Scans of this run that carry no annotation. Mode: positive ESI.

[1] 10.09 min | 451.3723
x = np.array([451.3747, 413.2664, 414.2759, 381.2974, 228.1262, 449.2074, 419.7355, 364.2996, 301.1631, 419.2571, 421.2006, 301.1389, 189.0193, 391.2723, 415.2501, 449.0158, 182.1290, 382.3058, 173.0826, 285.0917, 195.1022, 443.7932, 289.2806, 210.1133, 243.9433, 376.3250, 340.9448, 137.1286])
intensity = np.array([100, 38, 9, 7, 6, 5, 4, 4, 4, 4, 4, 4, 4, 4, 4, 4, 3, 3, 3, 3, 3, 3, 3, 3, 3, 3, 3, 3])

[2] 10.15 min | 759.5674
x = np.array([391.2815, 393.2967, 226.9521, 392.2858, 279.1521, 757.4928, 377.2862, 549.3408, 600.3865, 487.9262, 759.5732, 174.9384, 388.8470, 401.9697, 624.8478, 689.5097, 449.1963, 610.2530, 757.4675, 556.9846, 333.1689, 362.9137, 756.7729, 223.0878, 313.1080, 288.9078, 383.3409, 389.1807])
intensity = np.array([100, 29, 22, 19, 15, 10, 10, 9, 9, 9, 9, 8, 8, 8, 8, 8, 8, 8, 8, 8, 8, 8, 8, 7, 7, 7, 7, 7])

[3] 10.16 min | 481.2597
x = np.array([481.2641, 441.3012, 463.3529, 347.9031, 461.3394, 135.0066, 163.1486, 380.3040, 478.7515, 479.2452, 107.9681, 451.3421, 278.0351, 329.1347, 213.1072, 214.0991, 345.0099, 213.0404, 311.2903, 413.2932, 441.1972, 278.8853, 449.0660, 413.2285, 414.2573, 420.1063])
intensity = np.array([100, 15, 14, 11, 10, 10, 10, 10, 10, 10, 10, 8, 8, 8, 8, 8, 7, 7, 7, 7, 7, 7, 7, 7, 7, 7])

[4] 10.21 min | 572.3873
x = np.array([572.3882, 569.3138, 400.2435, 570.3234, 401.2489, 226.9505, 202.1237, 248.1257, 569.3792, 288.1216, 173.0802, 506.9874, 267.1303, 147.0484, 174.1264, 317.1860, 249.1370, 125.0191, 512.3598, 221.1130, 346.7887, 499.2912, 199.1119, 531.5367, 150.1319, 219.8836, 458.2057, 139.1075])
intensity = np.array([100, 32, 22, 13, 12, 12, 10, 10, 10, 8, 8, 8, 8, 7, 7, 7, 7, 7, 7, 6, 6, 6, 6, 6, 6, 6, 6, 6])

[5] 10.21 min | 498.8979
x = np.array([226.9503, 497.3604, 497.2433, 496.5511, 158.9651, 362.9223, 294.9361, 497.2978, 252.9115, 333.1807, 322.2643, 495.5680, 184.8872, 366.1255, 375.1255, 155.0561, 156.9827, 293.2105, 496.2673, 463.7947, 355.2589, 151.0771, 320.8723, 242.2801, 261.1304, 354.1194, 283.1864, 428.3050])
intensity = np.array([100, 24, 16, 15, 15, 13, 11, 11, 10, 10, 9, 9, 9, 9, 9, 8, 8, 8, 8, 8, 8, 8, 7, 7, 7, 7, 7, 7])

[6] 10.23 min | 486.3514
x = np.array([486.3566, 483.3773, 158.9689, 323.7953, 417.1426, 484.3689, 135.0832, 484.3382, 226.9498, 291.8966, 484.2390, 248.1298, 467.1357, 265.9809, 302.0517, 152.1529, 302.2143, 406.3120, 473.3029, 243.1174, 262.0995, 273.8371, 282.8952, 368.3950, 370.2614, 441.3444, 242.1935, 428.2928])
intensity = np.array([100, 16, 11, 11, 10, 10, 9, 9, 9, 9, 9, 9, 8, 8, 8, 8, 8, 8, 8, 8, 8, 7, 7, 7, 7, 7, 7, 7])

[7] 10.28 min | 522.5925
x = np.array([522.5976, 520.5778, 519.3031, 270.3162, 320.8642, 503.3088, 388.8456, 134.9976, 445.6865, 271.3203, 457.2520, 519.4083, 477.2858, 519.8349, 520.3256, 123.0465, 404.3245, 416.9677, 485.3723, 298.3413, 481.0630, 221.1841, 350.9730, 224.1390, 317.1754, 455.2962, 464.5411, 489.3838])
intensity = np.array([100, 4, 3, 3, 3, 2, 2, 2, 2, 2, 1, 1, 1, 1, 1, 1, 1, 1, 1, 1, 1, 1, 1, 1, 1, 1, 1, 1])

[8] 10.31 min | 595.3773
x = np.array([595.3785, 526.2945, 430.9153, 525.2830, 129.0610, 278.1777, 392.2651, 547.9518, 347.2387, 593.3638, 158.9599, 187.0581, 552.2977, 221.1451, 294.9379, 347.1720, 106.9653, 456.8041, 562.3522, 494.5784, 226.9510, 539.3947, 242.9337, 252.8792, 299.0732, 409.2487, 243.1198, 331.1595])
intensity = np.array([100, 14, 13, 11, 10, 10, 10, 9, 9, 9, 8, 8, 8, 8, 8, 8, 8, 8, 8, 8, 8, 8, 7, 7, 7, 7, 7, 7])

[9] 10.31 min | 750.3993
x = np.array([709.3761, 710.3814, 711.3790, 712.3760, 747.8560, 746.8470, 747.5407, 242.9182, 307.9737, 713.3829, 227.1160, 695.3509, 172.1097, 392.9394, 711.4554, 226.9492, 232.9233, 371.1610, 381.1853, 683.4307, 712.4803, 322.8890, 329.2392, 417.9345, 421.8741, 617.3931, 662.8195, 705.4694])
intensity = np.array([100, 47, 46, 24, 22, 17, 15, 14, 12, 11, 11, 11, 11, 9, 9, 9, 9, 9, 8, 8, 8, 8, 8, 8, 8, 8, 8, 8])

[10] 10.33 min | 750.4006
x = np.array([709.3786, 710.3819, 711.3814, 712.3846, 226.9482, 746.8497, 695.3467, 710.4584, 747.8478, 631.4227, 313.2070, 689.4603, 299.0185, 339.0143, 270.9788, 362.3078, 226.9722, 252.9459, 364.2614, 651.0673, 367.1386, 479.8278, 175.9615, 524.2893, 683.4424, 727.1111, 748.5178, 335.1375])
intensity = np.array([100, 61, 38, 25, 17, 10, 8, 7, 7, 7, 7, 7, 6, 6, 6, 6, 6, 6, 6, 6, 5, 5, 5, 5, 5, 5, 5, 5])

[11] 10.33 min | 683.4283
x = np.array([683.4318, 681.4947, 448.2989, 362.9320, 681.3009, 681.4199, 135.0830, 301.1491, 150.1217, 261.1236, 265.9700, 346.8015, 591.4091, 615.3974, 177.1621, 410.7885, 158.9648, 241.0145, 660.7972, 226.9545, 269.8661, 209.1167, 214.1137, 585.4131, 680.4077, 322.8571, 387.2362, 414.9498])
intensity = np.array([100, 15, 13, 13, 12, 12, 11, 10, 10, 9, 9, 9, 9, 9, 9, 9, 8, 8, 8, 8, 8, 8, 8, 8, 8, 7, 7, 7])

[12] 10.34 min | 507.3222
x = np.array([254.2830, 282.3144, 492.5536, 284.2974, 504.3788, 505.3038, 432.0815, 256.3019, 504.3194, 258.2760, 338.3734, 324.3644, 196.0985, 264.2363, 494.3575, 195.1437, 306.8931, 469.8100, 485.3585, 491.2693, 255.2841, 421.2329, 505.1511, 195.1159, 286.3041, 389.4482, 261.0915, 505.3382])
intensity = np.array([100, 73, 63, 62, 59, 50, 46, 45, 44, 40, 40, 36, 33, 33, 32, 29, 29, 29, 29, 29, 28, 28, 28, 27, 27, 27, 26, 25])

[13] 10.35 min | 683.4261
x = np.array([683.4291, 265.9599, 173.0745, 149.0264, 680.3238, 681.4346, 613.3284, 617.3683, 681.0248, 200.9494, 681.3438, 324.9880, 214.1164, 265.0746, 370.9615, 362.9211, 548.8278, 641.3376, 315.1539, 379.9195, 283.2593, 447.8981, 616.7551, 156.0784, 397.1957, 305.1475, 339.2778, 546.4153])
intensity = np.array([100, 14, 13, 13, 12, 11, 11, 10, 10, 10, 10, 10, 10, 9, 9, 9, 9, 9, 8, 8, 8, 8, 8, 8, 8, 7, 7, 7])

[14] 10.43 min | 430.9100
x = np.array([226.9507, 158.9643, 311.2965, 428.3661, 429.3139, 146.1061, 206.0971, 429.2091, 221.1334, 313.9012, 227.0861, 388.3623, 428.2887, 327.1410, 352.9850, 362.9320, 375.1982, 210.0964, 347.2649, 415.2429])
intensity = np.array([100, 39, 31, 17, 14, 12, 10, 9, 9, 9, 8, 8, 8, 8, 8, 8, 8, 7, 7, 7])

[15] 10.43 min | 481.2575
x = np.array([481.2619, 441.2995, 439.2878, 149.0266, 133.0987, 245.1039, 479.3226, 290.8531, 159.1167, 435.2188, 413.2362, 228.2002, 128.9616, 253.2150, 426.9873, 380.3157, 442.3727, 477.3503, 442.2971, 416.6995])
intensity = np.array([100, 64, 17, 12, 11, 10, 10, 10, 10, 10, 9, 9, 8, 8, 8, 8, 7, 7, 7, 6])

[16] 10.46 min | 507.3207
x = np.array([492.5499, 254.2832, 256.2638, 505.3329, 257.2661, 437.2343, 441.2982, 226.9561, 304.9849, 487.3582, 504.5089, 320.1551, 436.9358, 335.1379, 488.3452, 128.0346, 282.3135, 286.3047, 373.2006, 476.2993, 271.3167, 306.8873, 441.2188, 171.0647, 185.8817, 232.9754, 447.3299, 453.7730])
intensity = np.array([100, 78, 58, 58, 54, 51, 45, 44, 41, 37, 37, 35, 32, 32, 32, 31, 31, 31, 31, 31, 30, 30, 29, 28, 28, 28, 28, 28])

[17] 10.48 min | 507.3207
x = np.array([507.3220, 282.3161, 254.2830, 441.2999, 284.2894, 492.5526, 505.3405, 232.1344, 415.8096, 442.2976, 158.9624, 465.0681, 505.5208, 463.3058, 97.0995, 500.3405, 256.3007, 373.2116, 440.9506, 447.2922, 263.1826, 162.0574, 301.1748, 463.2587, 486.7844, 200.1069, 256.2584, 340.3568])
intensity = np.array([100, 95, 64, 55, 42, 36, 27, 25, 25, 25, 24, 23, 23, 22, 21, 21, 20, 20, 20, 20, 19, 19, 19, 18, 18, 18, 18, 18])

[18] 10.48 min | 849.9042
x = np.array([510.5586, 511.5663, 508.5418, 430.9117, 340.3572, 512.5671, 411.9349, 226.9466, 427.2834, 510.3531, 702.8750, 352.9027, 301.0834, 845.6176, 240.2580, 266.9706, 148.9804, 265.9627, 847.5159, 206.9924, 426.1858, 711.5037, 158.9636, 340.4009, 197.0835, 339.1499, 509.3240, 519.9838])
intensity = np.array([100, 53, 27, 26, 16, 14, 12, 12, 11, 11, 10, 10, 9, 9, 9, 9, 9, 9, 9, 9, 9, 9, 9, 9, 8, 8, 8, 8])

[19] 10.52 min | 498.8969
x = np.array([226.9507, 362.9295, 497.2631, 158.9672, 495.5747, 463.2679, 184.8899, 441.2981, 496.5462, 496.3337, 497.3319, 429.1745, 303.1109, 461.3337, 294.9434, 317.1328, 345.1768, 497.0168, 96.0961, 316.1491, 227.9545, 271.3134, 275.8033, 496.5680, 181.0992, 267.0490, 282.3163, 367.2726])
intensity = np.array([100, 28, 20, 16, 16, 15, 14, 13, 11, 11, 10, 10, 10, 10, 9, 9, 9, 9, 9, 9, 9, 8, 8, 8, 8, 8, 7, 7])

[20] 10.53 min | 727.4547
x = np.array([727.4626, 226.9512, 723.5119, 524.8309, 725.4609, 299.8316, 158.9647, 686.4414, 685.4434, 136.0889, 393.4336, 655.4224, 723.6172, 568.1830, 312.3029, 306.8882, 720.9055, 388.8533, 661.4769, 723.4664, 331.2581, 392.9363, 216.2393, 197.9761, 262.1541, 457.8479, 569.3080, 657.3682])
intensity = np.array([100, 26, 13, 12, 11, 11, 11, 11, 10, 9, 9, 9, 9, 8, 8, 8, 8, 8, 8, 8, 8, 8, 7, 7, 7, 7, 7, 7])

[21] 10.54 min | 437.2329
x = np.array([437.2366, 212.0191, 252.8730, 435.3622, 291.1247, 232.9799, 418.3417, 369.2045, 371.1343, 233.9116, 371.1727, 184.8867, 301.1041, 372.1649, 363.3160, 304.8906, 434.2895, 435.2942])
intensity = np.array([100, 13, 13, 12, 12, 12, 12, 11, 11, 10, 9, 9, 9, 9, 9, 9, 8, 7])

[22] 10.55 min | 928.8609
x = np.array([510.5586, 511.5573, 508.5783, 512.5729, 226.9474, 509.5822, 456.8340, 508.6221, 508.3408, 254.9566, 330.2440, 381.0457, 430.9155, 441.3032, 362.9172, 378.9081, 441.2348, 860.5529, 866.2233, 320.8643, 513.5728, 388.8434, 512.6080, 634.8752, 129.9875, 447.9153, 926.7014, 512.3377])
intensity = np.array([100, 36, 19, 19, 15, 13, 13, 12, 10, 9, 9, 9, 8, 8, 8, 8, 8, 8, 8, 8, 7, 7, 7, 7, 7, 7, 7, 7])

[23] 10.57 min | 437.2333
x = np.array([437.2360, 434.2991, 435.2821, 218.9166, 367.9823, 184.8872, 300.9354, 375.9971, 417.4189, 321.8748, 399.4131, 351.1482, 435.2089, 421.2702, 320.8583])
intensity = np.array([100, 22, 15, 11, 10, 10, 10, 9, 9, 9, 8, 8, 8, 8, 6])

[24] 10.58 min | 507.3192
x = np.array([441.2958, 507.3221, 437.2357, 282.3145, 492.5516, 442.3014, 268.3000, 372.1785, 443.3135, 256.2658, 436.9649, 210.1111, 200.2030, 290.7280, 455.2793, 493.5468, 471.1186, 223.0586, 239.1214, 368.3910, 226.0888, 240.2769, 255.2876, 258.2776, 441.7540, 232.1256, 284.2893, 325.3297])
intensity = np.array([100, 89, 61, 50, 47, 44, 34, 33, 30, 28, 28, 25, 25, 25, 25, 25, 24, 24, 23, 23, 22, 22, 22, 22, 22, 21, 21, 21])

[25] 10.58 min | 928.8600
x = np.array([510.5605, 511.5689, 509.5788, 508.5816, 226.9511, 512.5595, 507.3395, 242.9218, 442.2988, 522.5879, 441.3002, 184.8926, 158.9661, 457.2816, 927.3232, 537.9223, 718.8762, 174.9389, 566.8886, 796.7825, 346.8798, 270.9824, 457.8436, 702.3977, 321.9213, 227.9540, 320.8545, 453.3873])
intensity = np.array([100, 37, 22, 20, 14, 14, 9, 9, 9, 8, 7, 7, 7, 7, 6, 6, 6, 6, 6, 6, 6, 5, 5, 5, 5, 5, 5, 5])

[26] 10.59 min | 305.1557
x = np.array([305.1576, 303.1125, 276.9286, 303.1384, 303.2014, 129.9947, 261.1275, 283.8771])
intensity = np.array([100, 11, 9, 7, 6, 6, 5, 5])

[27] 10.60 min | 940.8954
x = np.array([522.5965, 523.5978, 226.9503, 441.2953, 362.9321, 442.3028, 510.5581, 265.9552, 371.1700, 152.1138, 524.5994, 167.1132, 270.3181, 593.2756, 273.2218, 634.9119, 439.5196, 326.8780, 570.8769, 294.9444, 432.8690, 403.9409, 489.3228, 786.8474, 939.1073, 270.9763, 430.9075, 446.9063])
intensity = np.array([100, 67, 34, 21, 16, 15, 15, 13, 12, 11, 10, 10, 10, 10, 10, 9, 9, 8, 8, 8, 8, 8, 8, 8, 8, 8, 8, 8])

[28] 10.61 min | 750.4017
x = np.array([709.3815, 711.3811, 710.3847, 712.3829, 693.3535, 713.3875])
intensity = np.array([100, 54, 44, 26, 5, 4])

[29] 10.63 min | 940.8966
x = np.array([522.5970, 226.9511, 523.6015, 430.9117, 158.9616, 441.2938, 549.3900, 391.0812, 433.8720, 524.6056, 510.5634, 393.9083, 498.9158, 536.8762, 449.1394, 521.4208, 553.9805, 908.4106, 178.9953, 215.1466, 509.5999, 766.8620, 843.2842, 518.4891, 634.8697, 521.5799, 362.9235, 370.1625])
intensity = np.array([100, 40, 31, 13, 12, 10, 9, 9, 8, 8, 8, 7, 7, 7, 7, 7, 7, 7, 6, 6, 6, 6, 6, 6, 6, 6, 6, 6])

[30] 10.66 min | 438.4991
x = np.array([438.5027, 242.2925, 352.0139, 436.5157, 226.9485, 254.8839, 341.0295, 353.9546, 436.4783, 301.2185, 257.1288, 372.1635, 371.1666, 79.0930, 394.0812, 435.2276, 367.1314, 436.4095, 436.3547])
intensity = np.array([100, 8, 5, 4, 4, 4, 4, 4, 4, 4, 4, 3, 3, 3, 3, 3, 3, 3, 3])

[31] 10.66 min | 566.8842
x = np.array([226.9515, 362.9252, 158.9660, 294.9337, 430.9108, 520.5773, 364.9306, 565.3684, 173.0749, 496.2627, 441.2901, 505.1203, 532.8705, 399.2420, 564.6464, 563.3348, 563.1371, 167.0100, 563.2977, 139.1168, 162.0170, 304.1582, 530.3238, 295.1494, 565.2570, 524.2347, 359.8802, 495.9170])
intensity = np.array([100, 46, 28, 18, 16, 16, 13, 13, 12, 12, 12, 11, 11, 10, 10, 10, 10, 9, 9, 9, 9, 9, 9, 9, 9, 9, 8, 8])

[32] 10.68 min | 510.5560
x = np.array([510.5609, 508.5473, 441.2973, 254.2850, 282.3152, 507.3250, 256.2605, 493.5525, 442.3060, 487.2747, 283.3184, 492.5472, 508.3292, 269.3076, 284.3267, 467.2731, 257.2629, 258.2816, 416.8051, 149.1021, 286.3176, 507.8123, 217.8079, 242.2848, 378.9047, 203.0686, 507.2159, 147.0822])
intensity = np.array([100, 39, 9, 8, 6, 5, 4, 4, 4, 3, 3, 3, 2, 2, 2, 2, 2, 2, 2, 2, 2, 2, 2, 2, 2, 2, 2, 2])

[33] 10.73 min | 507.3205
x = np.array([507.3269, 441.2978, 254.2819, 492.5471, 282.3142, 442.3071, 256.2627, 286.3084, 505.3402, 284.2949, 437.2419, 207.1101, 326.3464, 285.2953, 232.9086, 356.1484, 451.8460, 215.0585, 226.9468, 229.1394, 237.0209, 381.1550, 390.4193, 283.3161, 420.9149, 505.5154, 255.2844, 288.1208])
intensity = np.array([100, 64, 59, 58, 47, 47, 45, 38, 33, 27, 27, 17, 16, 15, 15, 15, 15, 14, 14, 14, 14, 14, 13, 13, 13, 13, 13, 13])

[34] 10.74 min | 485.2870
x = np.array([441.2964, 442.2993, 485.2872, 482.2672, 443.2999, 482.5190, 483.5448, 210.1255, 483.2669, 216.9247, 237.1557, 412.2344, 216.1544, 247.2244, 299.1289, 469.9227, 319.1384, 445.3545, 205.0444, 440.2702, 442.3565, 374.9173, 442.7375, 281.0202, 247.1963, 253.0190, 352.8882, 237.1343])
intensity = np.array([100, 51, 27, 17, 16, 13, 12, 12, 10, 7, 7, 7, 7, 7, 6, 6, 6, 6, 6, 6, 6, 6, 6, 6, 6, 6, 6, 6])

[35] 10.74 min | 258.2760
x = np.array([258.2744, 256.3041, 256.2633, 120.9909, 227.1494, 58.9683, 235.0853, 189.1931, 215.0323, 186.1368, 149.0195, 190.8997, 199.0697, 200.0931])
intensity = np.array([100, 72, 46, 27, 27, 25, 24, 22, 21, 21, 19, 19, 19, 19])

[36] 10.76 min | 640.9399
x = np.array([639.4050, 640.9465, 638.4539, 136.1077, 272.2029, 638.5925, 283.2690, 505.0138, 367.2073, 183.0438, 209.0946, 243.9441, 569.3325, 265.9577, 507.1315, 200.9530, 572.3329, 326.9728, 499.2829, 504.9422, 638.9735, 226.9488, 367.0176, 583.2786, 227.1318, 311.9341, 362.8545, 638.6869])
intensity = np.array([100, 42, 19, 15, 14, 13, 11, 11, 11, 10, 10, 10, 10, 9, 9, 9, 9, 9, 9, 9, 9, 9, 9, 9, 8, 8, 8, 8])

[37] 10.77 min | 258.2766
x = np.array([258.2804, 256.2991, 60.0138, 256.1760, 189.0867, 160.1758, 240.1600, 256.2620])
intensity = np.array([100, 65, 31, 29, 21, 21, 20, 19])

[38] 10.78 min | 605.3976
x = np.array([605.4022, 603.4070, 533.3555, 493.2731, 333.9514, 265.9609, 603.4609, 591.3522, 125.0993, 281.0338, 494.2828, 401.9404, 472.8181, 563.1895, 569.3796, 574.3455, 490.3046, 225.0761, 382.1556, 524.2233, 243.9476, 566.8843, 602.4868, 264.9231, 333.8533, 365.2288, 477.2941, 603.3326])
intensity = np.array([100, 16, 14, 13, 13, 11, 10, 9, 8, 8, 8, 7, 7, 7, 7, 7, 7, 7, 6, 6, 6, 6, 6, 6, 6, 6, 6, 6])

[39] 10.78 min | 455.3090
x = np.array([455.3158, 433.3864, 240.0858, 268.2963, 135.0069, 170.1056, 201.0883, 275.1297, 333.1118, 184.8927, 419.2387, 389.0877, 452.5165, 209.1862, 247.2059, 331.0518, 407.1911, 414.2706, 415.3155, 453.2030, 225.1264, 239.2323, 385.1484, 452.4135, 141.1265, 313.1407, 331.1460, 385.2221])
intensity = np.array([100, 10, 10, 9, 9, 9, 9, 9, 9, 8, 8, 8, 8, 8, 8, 8, 8, 8, 8, 8, 8, 8, 8, 8, 7, 7, 7, 7])

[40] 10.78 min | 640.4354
x = np.array([640.4402, 569.3100, 638.4064, 283.2680, 362.9186, 265.9589, 243.9467, 422.2310, 370.2884, 637.3846, 108.0800, 332.2261, 577.4172, 391.1869, 621.5657, 636.9171, 638.5958, 417.1183, 573.9191, 609.3900, 638.4698, 413.3103, 573.8381, 597.3979, 226.9520, 185.1337, 252.8831, 504.0523])
intensity = np.array([100, 14, 14, 12, 11, 11, 10, 10, 9, 9, 9, 9, 9, 9, 9, 9, 9, 8, 8, 8, 8, 8, 8, 8, 8, 8, 7, 7])

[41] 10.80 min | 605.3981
x = np.array([605.4056, 226.9566, 225.0772, 179.0670, 545.3824, 493.2759, 433.2595, 173.0789, 333.9543, 547.3897, 494.2769, 265.9627, 603.4563, 495.2926, 603.3845, 207.0650, 381.1553, 158.9597, 401.9379, 137.0962, 253.1965, 401.9031, 491.3408, 133.0645, 591.3580, 234.1436, 533.3500, 437.2127])
intensity = np.array([100, 16, 11, 10, 9, 9, 9, 8, 8, 8, 8, 8, 7, 7, 7, 7, 7, 7, 7, 6, 6, 6, 6, 6, 6, 5, 5, 5])

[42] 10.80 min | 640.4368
x = np.array([640.4400, 283.2601, 226.9486, 158.9625, 638.6224, 638.4221, 284.2693, 336.9331, 638.7064, 311.2910, 507.0325, 638.4694, 540.1175, 437.1941, 364.9309, 583.8599, 296.8582, 559.2620, 637.9332, 108.0904, 300.9632, 609.4047, 185.1296, 197.0755, 405.4820, 637.4459, 119.0852, 133.9821])
intensity = np.array([100, 34, 27, 25, 19, 18, 16, 15, 14, 14, 13, 13, 12, 12, 11, 11, 11, 11, 11, 10, 10, 10, 10, 10, 10, 10, 10, 10])

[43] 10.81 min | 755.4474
x = np.array([711.3793, 712.3837, 710.3827, 713.3847, 695.3517, 709.3734, 694.3469, 226.9526, 752.4209, 714.3901, 441.2872, 697.3436])
intensity = np.array([100, 61, 28, 20, 9, 6, 5, 4, 4, 4, 3, 3])

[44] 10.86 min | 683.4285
x = np.array([683.4343, 226.9582, 681.4258, 680.3939, 94.0722, 119.0875, 393.9239, 172.0634, 409.7739, 513.0019, 382.0927, 505.2108, 420.2667, 496.2548, 615.4684, 614.3974, 511.2769, 518.2805, 520.5938, 263.1222, 274.1932, 483.8922, 517.1167, 613.4359, 132.9843, 158.9616, 166.0934, 371.1740])
intensity = np.array([100, 18, 13, 9, 8, 8, 8, 8, 8, 8, 8, 8, 7, 7, 7, 7, 7, 7, 7, 7, 7, 7, 7, 7, 7, 7, 7, 7])

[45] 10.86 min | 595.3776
x = np.array([595.3842, 525.2897, 362.9277, 173.0778, 184.8885, 319.1924, 226.9534, 456.8434, 453.3288, 587.4150, 324.9427, 442.3113, 430.9004, 546.2734, 592.4277, 123.0621, 389.2648, 593.4648, 308.8906, 390.8489, 521.5706, 281.0641, 350.1761, 461.2191, 593.6006, 526.3133, 278.1456, 455.3099])
intensity = np.array([100, 22, 14, 13, 12, 11, 11, 8, 8, 8, 7, 7, 7, 7, 7, 7, 7, 7, 6, 6, 6, 6, 6, 6, 6, 6, 6, 6])

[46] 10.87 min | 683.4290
x = np.array([683.4335, 601.4083, 681.4212, 406.2079, 262.1436, 348.2531, 158.9672, 444.7631, 479.2013, 293.2177, 455.3181, 251.0856, 414.7805, 503.3021, 626.4282, 137.1149, 193.0867, 255.1925, 463.3284, 514.3187, 681.5699, 304.2801, 496.2630, 634.8898, 671.1175, 260.1218, 362.9214, 407.2194])
intensity = np.array([100, 15, 14, 12, 12, 11, 11, 11, 11, 10, 10, 10, 10, 10, 10, 10, 10, 10, 10, 10, 9, 9, 9, 9, 9, 9, 9, 9])

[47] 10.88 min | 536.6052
x = np.array([536.6080, 493.5537, 265.9636, 533.5884, 284.2905, 282.3164, 533.3904, 226.9519, 521.5813, 352.8027, 401.9353, 533.3583, 494.5136, 520.5796, 485.7938, 270.3083, 333.9480, 362.9302, 534.5860, 122.0964, 252.8769, 253.1080, 491.2484, 494.5579, 235.1253, 173.0201, 182.0622, 200.8627])
intensity = np.array([100, 20, 20, 17, 16, 16, 16, 15, 12, 11, 11, 10, 10, 10, 9, 9, 9, 9, 9, 9, 8, 8, 8, 8, 8, 8, 8, 8])

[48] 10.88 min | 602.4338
x = np.array([545.3770, 602.4427, 207.0665, 433.2552, 158.9630, 226.9533, 225.0762, 179.0739, 161.0604, 600.4310, 189.0533, 494.2759, 599.3397, 490.3044, 600.6472, 305.1713, 305.2077, 129.9901, 566.8870, 133.0921, 321.9002, 190.0868, 492.3050, 265.9673, 385.2345, 536.3270, 543.9543, 523.5994])
intensity = np.array([100, 85, 72, 57, 52, 50, 47, 42, 41, 34, 33, 30, 29, 28, 25, 23, 23, 23, 23, 22, 22, 22, 22, 21, 21, 21, 21, 20])

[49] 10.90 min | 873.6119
x = np.array([455.3116, 438.5016, 441.2976, 226.9506, 456.3124, 439.5067, 442.3008, 566.8939, 265.9623, 455.3722, 430.9074, 315.1554, 802.5320, 510.5585, 158.9750, 498.9024, 605.8959, 835.2784, 233.1970, 244.9637, 174.9544, 294.9507, 405.8300, 463.2802, 651.8851, 90.9764, 459.2878, 464.0516])
intensity = np.array([100, 83, 63, 49, 36, 26, 23, 11, 11, 9, 9, 9, 9, 9, 8, 8, 8, 8, 8, 8, 8, 8, 8, 7, 7, 7, 7, 7])

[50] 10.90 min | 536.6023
x = np.array([536.6090, 284.2963, 533.5766, 284.3274, 520.5837, 265.9640, 336.9293, 533.3568, 520.5286, 534.5659, 533.2852, 483.5580, 122.0988, 158.9645, 224.0850, 250.8709, 283.3233, 476.2880, 386.8642, 364.1816, 534.4745, 254.2778, 249.9919, 264.9259, 534.3569, 347.2502, 513.3475, 129.9853])
intensity = np.array([100, 17, 14, 14, 13, 13, 13, 12, 12, 12, 9, 9, 9, 9, 9, 9, 8, 8, 8, 8, 8, 8, 8, 8, 8, 7, 7, 7])

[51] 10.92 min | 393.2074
x = np.array([393.2096, 226.9542, 158.9626, 254.8959, 374.2307, 352.9957, 327.2234, 354.3394, 391.3106, 350.3533, 390.3755, 391.1929, 190.9707, 269.1632, 391.1619, 90.9744, 282.9144, 390.3358, 325.1314])
intensity = np.array([100, 10, 7, 7, 6, 6, 6, 5, 5, 5, 5, 5, 5, 5, 5, 5, 5, 4, 4])

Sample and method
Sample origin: Cyanobacteria
MS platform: maXis
Preparation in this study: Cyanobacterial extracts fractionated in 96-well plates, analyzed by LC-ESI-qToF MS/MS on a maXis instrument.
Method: LC-ESI-qToF MS/MS, maXis
Dataset: Cyanobacteria
Accession: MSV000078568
